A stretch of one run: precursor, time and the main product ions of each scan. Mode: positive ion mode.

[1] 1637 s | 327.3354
70.9908=4.6
109.1021=8.9
111.1234=6.2
121.0273=4.1
123.1317=7.8
133.0863=6.4
137.1377=12.0
148.9250=3.4
150.9739=9.6
165.1920=6.2
175.0432=4.6
235.2313=8.1
245.2691=3.6
250.9760=100.0
253.2904=42.5
263.2501=6.1
267.0414=10.3
281.1722=46.2
282.2739=10.3
285.3500=7.0
299.2914=3.4
309.2643=37.9

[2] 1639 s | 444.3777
165.9817=11.1
170.9983=14.5
229.0931=10.8
231.1948=12.8
256.1565=12.1
309.1624=10.7
311.3603=29.8
312.2652=15.0
331.3146=19.3
340.3156=15.3
359.0831=17.8
363.1286=14.3
381.2517=18.9
384.3482=15.7
398.3959=20.0
399.2902=36.7
400.1241=25.9
401.1848=16.1
412.3416=16.8
426.3482=100.0
427.3116=71.0
428.8929=12.1

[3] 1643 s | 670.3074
256.2405=8.5
279.2007=8.5
280.2780=29.1
296.2393=13.6
298.3424=52.9
341.3397=8.8
354.3397=18.4
378.0434=7.4
455.3785=11.5
528.7650=7.0
535.1772=5.9
553.2490=7.4
571.5033=7.1
572.4565=13.4
583.2973=7.0
611.5789=100.0
612.9601=10.8
625.8011=20.4
627.4688=16.9
634.5610=7.6
652.7681=16.3
653.4890=73.6

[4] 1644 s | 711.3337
315.3320=19.3
340.1308=25.2
369.0328=32.7
370.3456=17.5
371.3276=16.0
392.1764=18.0
407.1216=18.7
409.1291=34.0
414.1177=25.6
511.5057=17.3
557.6149=29.4
559.5768=18.2
573.0483=21.8
592.3556=22.8
612.6630=34.5
613.4608=59.7
633.3683=31.0
665.7313=71.6
668.3876=20.8
692.8329=19.1
693.6293=100.0
702.0121=33.7

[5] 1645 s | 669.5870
186.0967=4.3
263.1403=7.2
280.3221=6.5
281.2074=6.1
295.2551=6.6
298.3462=35.6
332.3567=6.0
341.2704=5.0
354.2617=7.4
451.4374=4.5
484.4771=9.1
549.6339=4.0
584.1355=5.7
597.6141=5.6
611.6570=100.0
613.5740=11.2
614.3067=6.6
626.3726=11.7
631.6539=4.8
640.5106=6.7
647.3354=4.2
651.1873=5.5

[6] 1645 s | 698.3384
99.0261=18.8
147.1167=3.4
197.0030=3.6
218.1162=7.3
255.0240=3.8
273.0356=3.2
274.0364=2.3
329.0964=21.4
330.0988=15.3
352.9995=9.3
409.0621=19.8
410.0657=18.6
485.0919=7.2
486.0966=8.6
540.3981=2.2
541.1564=31.6
542.1589=82.7
597.2186=21.3
598.2215=100.0
638.3777=4.1
654.2831=28.4

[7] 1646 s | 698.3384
307.1595=12.0
342.3831=7.1
370.0663=7.5
387.3640=8.5
414.3775=16.0
421.3720=7.9
471.3385=7.7
550.3214=9.4
558.5619=21.7
575.6102=11.3
578.6794=11.8
579.6861=24.7
600.5777=31.9
601.4719=13.9
610.4825=8.1
617.3116=7.9
653.3012=7.4
654.3325=100.0
655.6071=9.9
656.4421=26.2
680.5782=17.5
681.5529=26.8

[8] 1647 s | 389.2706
170.1075=8.2
184.1667=4.3
206.0650=28.3
306.1721=47.2
372.2477=100.0
373.3106=4.7

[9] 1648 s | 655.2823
330.0989=2.8
331.0918=4.4
410.0655=2.4
411.0615=2.8
542.1592=9.3
543.1560=29.7
598.2209=14.8
599.2200=100.0
655.2831=86.6

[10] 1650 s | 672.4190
313.2278=7.5
314.0418=10.0
347.3018=7.3
387.3695=8.9
415.3228=8.3
440.3776=6.2
465.3199=7.7
470.4674=16.1
483.4747=7.2
490.4119=18.2
501.1250=14.5
531.5097=100.0
532.5102=27.4
574.3953=19.5
580.2844=8.7
587.2619=39.3
588.2070=7.1
628.4135=11.8
640.1989=10.0
653.5423=20.1
654.4836=19.0
655.6149=10.4

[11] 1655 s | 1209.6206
581.2733=19.2
745.6296=16.5
871.0880=2.8
917.6493=9.6
978.0249=11.6
1004.9452=21.9
1064.6315=33.6
1067.9868=17.0
1122.7169=29.4
1124.6508=100.0
1146.3445=25.7
1148.7275=18.3
1149.7468=19.7
1150.8135=17.2
1152.7500=13.5
1163.7408=22.7
1166.8397=26.2
1168.1021=23.8
1188.2754=21.3
1191.0776=18.0
1191.8711=35.2
1198.8679=14.4

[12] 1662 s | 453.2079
185.1120=2.0
278.1618=13.9
295.1863=6.4
296.2666=3.4
301.1122=2.0
312.2830=2.1
325.2202=39.6
357.3055=2.2
375.6696=2.2
381.2886=2.6
393.3099=3.5
394.2905=3.1
407.2949=10.2
408.1268=100.0
409.2007=6.0
411.3250=3.6
417.3881=2.4
418.3913=2.5
421.4381=3.3
434.4020=2.1
435.2661=35.4
436.4874=7.6

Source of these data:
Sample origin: Mus musculus
Mass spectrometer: LTQ Orbitrap Velos
Time: 6 days
Treatment: wild-type West Nile virus
Method: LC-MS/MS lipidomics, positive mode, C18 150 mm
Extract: MPLEx chloroform/methanol, lipid phase
Material: brain cortex
Strain: C57BL/6J
Study: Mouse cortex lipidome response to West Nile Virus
